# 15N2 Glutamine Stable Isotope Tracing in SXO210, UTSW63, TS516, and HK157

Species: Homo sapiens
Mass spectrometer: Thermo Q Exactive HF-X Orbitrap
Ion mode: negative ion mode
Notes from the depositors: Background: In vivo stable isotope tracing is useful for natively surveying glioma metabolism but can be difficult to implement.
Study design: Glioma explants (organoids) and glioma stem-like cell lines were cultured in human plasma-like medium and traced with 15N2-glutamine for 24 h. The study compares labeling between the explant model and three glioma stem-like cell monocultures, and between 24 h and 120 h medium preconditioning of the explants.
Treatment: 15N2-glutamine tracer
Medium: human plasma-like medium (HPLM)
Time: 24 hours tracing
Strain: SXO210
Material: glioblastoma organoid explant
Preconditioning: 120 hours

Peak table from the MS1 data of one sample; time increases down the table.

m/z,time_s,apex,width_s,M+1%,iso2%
296.260,68,5.2e5,6,-,-
598.316,68,5.2e5,10,-,-
359.296,68,5.2e5,7,-,-
209.085,68,5.2e5,14,-,-
350.307,68,5.0e5,9,-,-
867.520,68,5.0e5,6,-,-
212.979,68,5.0e5,12,-,-
237.081,68,4.8e5,12,-,-
303.137,68,4.7e5,9,-,-
417.211,68,4.7e5,12,-,-
598.498,68,4.7e5,8,-,-
664.310,68,4.6e5,8,-,-
166.040,68,4.3e5,25,-,-
70.817,68,4.2e5,16,-,-
196.984,68,4.0e5,11,-,-
395.390,68,3.8e5,7,-,-
461.364,68,3.8e5,10,-,-
357.280,68,3.6e5,12,-,-
526.015,68,3.6e5,7,-,-
279.228,68,3.5e5,12,-,-
233.155,68,3.4e5,15,-,-
283.138,68,3.1e5,10,-,-
280.953,68,2.7e5,8,-,-
241.057,68,2.6e5,5,-,-
353.306,68,2.4e5,9,-,-
425.259,68,2.2e5,6,-,-
283.238,68,2.2e5,7,-,-
516.030,69,1.0e6,11,-,-
91.022,69,9.9e5,12,-,-
281.162,69,9.7e5,8,-,-
109.942,69,9.6e5,22,-,-
309.153,69,8.7e5,9,-,-
307.195,69,8.1e5,8,-,-
149.010,69,7.3e5,23,-,-
499.365,69,6.9e5,10,-,-
89.024,69,6.9e5,68,-,-
841.504,69,6.8e5,9,50,-
283.272,69,6.2e5,7,-,-
351.221,69,6.1e5,8,-,-
337.312,69,6.0e5,8,-,-
300.939,69,5.3e5,9,-,-
341.270,69,4.8e5,14,-,-
295.265,69,4.7e5,11,-,-
337.185,69,4.5e5,11,-,-
365.343,69,4.5e5,8,-,-
303.223,69,4.4e5,14,-,-
313.239,69,4.0e5,16,-,-
441.253,69,4.0e5,5,-,-
99.007,69,3.7e5,12,-,-
300.490,69,3.6e5,18,-,-
170.997,69,3.5e5,44,-,-
70.818,69,3.4e5,14,-,-
70.313,69,3.3e5,15,-,-
134.865,69,3.2e5,7,-,-
75.809,69,2.4e5,11,-,-
310.276,69,2.4e5,5,-,-
299.027,70,6.9e5,14,-,-
241.039,70,5.5e5,17,-,-
136.942,70,4.8e5,20,-,-
78.959,70,4.6e5,54,-,-
295.138,70,4.6e5,12,-,-
111.937,70,4.6e5,5,-,-
801.566,70,4.5e5,9,79,-
692.342,70,4.2e5,10,-,-
125.900,70,4.1e5,16,-,-
341.179,70,4.0e5,14,-,-
319.265,70,3.3e5,11,-,-
247.138,70,3.2e5,12,-,-
125.899,70,3.1e5,12,-,-
79.958,70,3.0e5,10,-,-
79.957,70,3.0e5,9,-,-
70.314,70,2.9e5,10,-,-
471.333,70,2.8e5,9,-,-
146.046,70,2.7e5,7,-,-
720.372,70,2.1e5,6,-,-
77.806,70,1.9e5,9,-,-
818.559,71,9.7e5,24,-,-
225.196,71,9.5e5,14,-,-
822.579,71,7.9e5,24,-,-
98.025,71,5.6e5,7,-,-
310.178,71,5.5e5,10,-,-
869.612,71,5.3e5,10,-,-
141.938,71,5.0e5,61,-,-
275.169,71,4.7e5,6,-,-
195.139,71,4.6e5,22,-,-
847.592,71,4.5e5,19,-,-
769.316,71,4.0e5,10,-,-
852.614,71,3.9e5,17,-,-
760.530,71,3.6e5,24,-,-
75.009,71,3.5e5,107,-,-
107.956,71,3.3e5,7,-,-
389.291,71,3.2e5,9,-,-
238.092,71,3.1e5,11,-,-
268.237,71,2.9e5,17,-,-
313.079,71,2.8e5,12,-,-
343.995,71,2.3e5,8,-,-
235.065,71,2.1e5,12,-,-
98.967,72,1.0e6,9,-,-
758.572,72,1.0e6,26,-,-
251.202,72,9.8e5,14,-,-
844.609,72,8.0e5,26,72,-
112.052,72,7.6e5,17,-,-
239.202,72,7.5e5,11,-,-
870.589,72,7.2e5,22,55,-
94.998,72,6.3e5,8,-,-
732.496,72,4.9e5,23,-,-
373.046,72,4.5e5,17,-,-
135.975,72,4.4e5,12,-,-
721.483,72,4.2e5,26,-,-
847.628,72,4.1e5,9,-,-
325.275,72,3.8e5,10,-,-
319.228,72,3.7e5,17,-,-
96.009,72,3.1e5,29,-,-
187.098,72,3.0e5,16,-,-
869.576,72,2.7e5,9,-,-
485.771,72,2.5e5,10,-,-
396.030,72,2.4e5,12,-,-
89.045,72,1.7e5,12,-,-
226.181,73,7.1e5,17,-,-
332.174,73,6.7e5,10,-,-
461.762,73,4.8e5,22,-,-
297.047,73,4.4e5,12,-,-
283.277,73,4.0e5,11,-,-
293.212,73,3.9e5,16,-,-
325.167,73,3.6e5,24,-,-
471.756,73,3.5e5,16,-,-
317.250,73,3.2e5,22,-,-
291.233,73,3.0e5,12,-,-
207.139,73,3.0e5,17,-,-
162.982,74,1.0e6,23,-,-
868.609,74,6.8e5,19,-,-
211.134,74,6.4e5,15,-,-
673.483,74,6.2e5,32,65,-
763.513,74,5.9e5,22,-,-
241.145,74,3.2e5,37,-,-
83.507,74,3.0e5,20,-,-
843.596,74,2.7e5,10,-,-
105.962,74,2.6e5,7,-,-
792.577,76,9.7e5,20,-,-
283.175,76,8.2e5,14,-,-
728.525,76,7.3e5,19,-,-
791.544,76,7.2e5,24,-,-
848.604,76,7.2e5,24,59,-
281.160,76,7.1e5,14,-,-
295.228,76,7.0e5,19,-,-
249.186,76,7.0e5,15,-,-
83.396,76,6.9e5,24,-,-
299.259,76,6.8e5,24,-,-
277.145,76,5.8e5,15,-,-
669.459,76,5.5e5,17,40,-
303.134,76,4.1e5,7,-,-
321.244,76,3.5e5,19,-,-
819.561,77,5.0e5,16,-,-
344.135,77,4.5e5,11,-,-
149.061,77,4.4e5,15,-,-
212.075,77,2.9e5,27,-,-
780.557,77,2.5e5,18,-,-
241.108,77,2.1e5,11,-,-
223.170,78,9.9e5,17,-,-
788.525,78,7.9e5,22,60,-
727.549,78,6.4e5,19,-,-
671.467,78,5.2e5,17,-,-
267.197,78,5.2e5,19,-,-
446.748,78,4.8e5,8,-,-
309.171,78,4.6e5,22,-,-
793.560,78,4.2e5,18,-,-
794.573,78,4.2e5,22,-,-
845.575,78,3.0e5,14,-,-
83.172,78,2.9e5,24,-,-
311.186,78,2.4e5,10,-,-
736.530,79,1.0e6,24,-,-
762.509,79,9.5e5,23,-,-
221.155,79,9.4e5,15,-,-
311.127,79,8.0e5,17,-,-
792.539,79,7.7e5,24,52,-
754.568,79,5.2e5,11,-,-
791.565,79,4.6e5,19,-,-
255.311,79,4.1e5,15,-,-
764.545,79,3.5e5,22,-,-
462.263,79,3.0e5,16,-,-
257.176,79,3.0e5,29,-,-
221.025,79,2.4e5,31,-,-
746.563,79,1.8e5,9,-,-
200.174,80,1.0e6,18,-,-
220.147,80,6.1e5,19,-,-
211.170,80,2.8e5,17,-,-
83.396,80,1.8e5,9,-,-
162.894,80,1.7e5,48,-,-
136.948,81,8.8e5,135,-,-
559.305,81,4.3e5,19,-,-
729.528,81,2.9e5,20,-,-
242.985,81,2.4e5,20,-,-
792.556,82,7.7e5,19,-,-
419.257,82,6.0e5,19,-,-
817.581,82,5.4e5,24,-,-
72.993,82,5.2e5,75,-,-
793.581,82,3.4e5,24,-,-
641.428,82,2.8e5,12,-,-
730.540,82,2.7e5,16,-,-
655.444,82,2.6e5,23,-,-
265.157,82,2.4e5,16,-,-
739.513,83,8.3e5,18,-,-
193.090,83,7.4e5,9,-,-
740.526,83,6.2e5,22,52,-
820.599,83,6.1e5,26,-,-
759.575,83,4.7e5,19,-,-
714.509,83,4.5e5,18,-,-
769.560,83,4.5e5,22,47,-
182.964,83,3.9e5,6,-,-
537.320,83,3.0e5,11,-,-
421.943,83,2.6e5,9,-,-
85.173,83,2.3e5,18,-,-
134.865,83,2.0e5,14,-,-
253.223,83,1.9e5,14,-,-
86.025,83,1.7e5,11,-,-
222.158,83,1.5e5,10,-,-
197.155,85,8.1e5,17,-,-
213.015,85,8.0e5,10,-,-
243.197,85,7.5e5,19,-,-
433.333,85,6.9e5,22,34,-
535.305,85,3.9e5,20,-,-
183.013,85,3.2e5,9,-,-
725.515,85,2.6e5,19,-,-
279.088,85,1.9e5,8,-,-
235.134,85,1.6e5,12,-,-
285.186,85,1.5e5,10,-,-
780.594,86,9.5e5,26,54,-
728.562,86,7.5e5,22,52,-
172.143,86,6.2e5,19,-,-
255.160,86,4.5e5,11,-,-
138.944,86,3.7e5,74,-,-
313.239,86,2.5e5,11,-,-
99.045,86,2.3e5,11,-,-
99.007,86,2.2e5,24,-,-
645.451,86,2.1e5,16,-,-
193.054,86,2.0e5,8,-,-
743.544,87,9.7e5,20,-,-
700.530,87,9.1e5,24,45,-
768.555,87,7.6e5,18,-,-
511.305,87,6.9e5,23,-,-
557.289,87,6.7e5,26,37,-
283.178,87,3.4e5,8,-,-
140.035,87,2.5e5,9,-,-
229.145,87,2.4e5,31,-,-
207.070,88,3.5e5,8,-,-
151.040,88,3.5e5,11,-,-
505.258,88,3.3e5,19,-,-
227.165,88,3.2e5,18,-,-
183.139,88,3.0e5,19,-,-
137.911,88,1.4e5,47,-,-
121.005,88,1.2e5,8,-,-
532.277,89,3.9e5,15,-,-
273.135,89,3.8e5,17,-,-
267.160,89,2.6e5,14,-,-
481.258,90,4.7e5,22,-,-
556.277,90,4.5e5,24,-,-
145.051,90,2.1e5,42,-,-
135.045,90,1.9e5,10,-,-
227.039,90,1.9e5,9,-,-
146.025,91,8.4e5,14,-,-
483.273,91,6.5e5,25,29,-
227.093,91,1.3e5,9,-,-
215.129,93,4.9e5,20,-,-
899.603,93,2.7e5,18,-,-
183.103,93,1.7e5,16,-,-
244.138,93,1.5e5,9,-,-
213.150,94,6.5e5,16,-,-
169.123,94,4.9e5,14,-,-
150.002,94,3.8e5,16,-,-
182.964,94,2.8e5,37,-,-
191.075,94,1.8e5,9,-,-
670.519,94,1.6e5,6,-,-
287.002,94,1.5e5,10,-,-
201.077,94,1.2e5,11,-,-
94.979,95,9.4e5,9,-,-
257.155,95,3.3e5,22,-,-
205.123,95,2.7e5,14,-,-
157.006,95,1.9e5,10,-,-
341.196,95,1.4e5,10,-,-
236.079,96,4.4e5,15,-,-
135.975,96,2.9e5,67,-,-
188.112,96,2.1e5,16,-,-
893.557,96,1.5e5,15,-,-
869.556,97,1.0e6,19,55,-
253.145,97,8.0e5,17,-,-
789.614,97,7.0e5,44,48,-
209.155,97,6.7e5,16,-,-
895.572,97,3.2e5,17,73,-
135.942,97,2.8e5,40,-,-
867.541,97,1.9e5,15,-,-
98.397,98,1.0e6,15,-,-
824.583,98,5.8e5,19,-,-
173.118,98,5.6e5,14,-,-
826.562,98,4.0e5,23,-,-
644.504,98,3.3e5,50,-,-
199.044,98,3.1e5,10,-,-
200.129,98,2.2e5,11,-,-
98.398,98,2.1e5,15,-,-
86.025,98,1.7e5,10,-,-
900.606,98,1.7e5,9,-,-
766.573,98,1.3e5,12,-,-
897.588,99,3.8e5,14,62,-
773.554,99,1.8e5,28,-,-
870.624,99,1.8e5,18,-,-
147.947,99,1.3e5,8,-,-
860.542,100,9.6e5,18,-,-
193.100,100,6.0e5,12,-,-
818.536,100,3.3e5,18,51,-
144.992,100,3.3e5,20,-,-
820.551,100,2.9e5,20,-,-
843.541,100,2.2e5,14,-,-
823.570,100,1.7e5,14,-,-
98.732,100,1.4e5,15,-,-
842.594,102,9.9e5,25,-,-
796.551,102,9.0e5,22,49,-
209.095,102,8.2e5,11,-,-
92.727,102,6.8e5,22,-,-
881.520,102,5.8e5,15,54,-
92.839,102,4.7e5,18,-,-
98.508,102,4.7e5,16,-,-
98.620,102,3.2e5,15,-,-
768.556,102,3.1e5,7,-,-
907.535,102,2.8e5,17,63,-
787.599,102,2.4e5,44,-,-
885.501,102,2.0e5,6,-,-
93.287,102,1.8e5,19,-,-
95.730,102,1.6e5,14,-,-
92.728,102,1.4e5,18,-,-
606.381,102,1.3e5,11,-,-
841.582,103,1.0e6,24,-,-
169.087,103,4.8e5,18,-,-
866.595,103,4.5e5,28,57,-
772.551,103,3.2e5,19,-,-
849.551,103,2.1e5,18,70,-
93.063,103,1.6e5,23,-,-
892.610,103,1.5e5,8,-,-
831.505,103,1.4e5,9,-,-
159.894,103,1.4e5,11,-,-
825.550,103,1.4e5,10,-,-
885.062,103,1.2e5,9,-,-
94.982,104,4.2e5,7,-,-
164.981,104,3.5e5,57,-,-
362.146,104,2.1e5,12,-,-
792.520,104,2.0e5,19,-,-
90.509,104,1.1e5,17,-,-
90.061,105,4.4e5,22,-,-
581.373,105,3.9e5,15,-,-
221.076,105,3.5e5,8,-,-
802.562,105,3.3e5,23,-,-
195.030,105,3.2e5,8,-,-
199.134,105,2.9e5,31,-,-
213.023,105,2.7e5,8,-,-
827.565,105,2.6e5,16,-,-
822.565,105,2.5e5,19,-,-
225.080,105,2.3e5,11,-,-
821.555,105,2.2e5,23,-,-
800.546,105,2.2e5,22,-,-
379.216,105,2.0e5,15,-,-
221.021,105,2.0e5,10,-,-
285.207,105,1.9e5,17,-,-
195.033,105,1.7e5,16,-,-
606.882,105,1.4e5,15,109,-
788.132,105,1.3e5,14,-,-
855.504,105,1.2e5,10,-,-
865.576,106,7.8e5,18,-,-
832.515,106,7.7e5,22,-,-
809.519,106,6.9e5,19,-,-
808.515,106,6.9e5,20,-,-
794.534,106,6.9e5,17,49,-
807.504,106,6.1e5,18,-,-
763.562,106,6.1e5,44,-,-
843.597,106,5.4e5,24,-,-
595.388,106,5.4e5,12,-,-
138.941,106,5.4e5,40,-,-
784.515,106,4.9e5,23,-,-
87.729,106,4.9e5,18,-,-
90.285,106,4.7e5,22,-,-
593.373,106,4.2e5,16,58,-
93.175,106,4.1e5,22,-,-
92.951,106,3.7e5,15,-,-
825.586,106,3.0e5,28,-,-
87.619,106,2.9e5,17,-,-
687.546,106,2.6e5,36,-,-
824.547,106,2.6e5,14,-,-
155.108,106,2.6e5,12,-,-
87.394,106,2.5e5,18,-,-
871.536,106,2.2e5,17,54,-
891.594,106,2.1e5,11,-,-
747.498,106,2.1e5,22,-,-
592.365,106,2.1e5,15,-,-
221.143,106,2.0e5,8,-,-
90.396,106,2.0e5,22,-,-
90.172,106,1.9e5,19,-,-
725.514,106,1.8e5,25,-,-
645.507,106,1.8e5,27,-,-
788.958,106,1.7e5,17,-,-
77.040,106,1.6e5,10,-,-
156.895,106,1.3e5,11,-,-
225.201,107,3.7e5,36,-,-
701.514,107,2.9e5,19,-,-
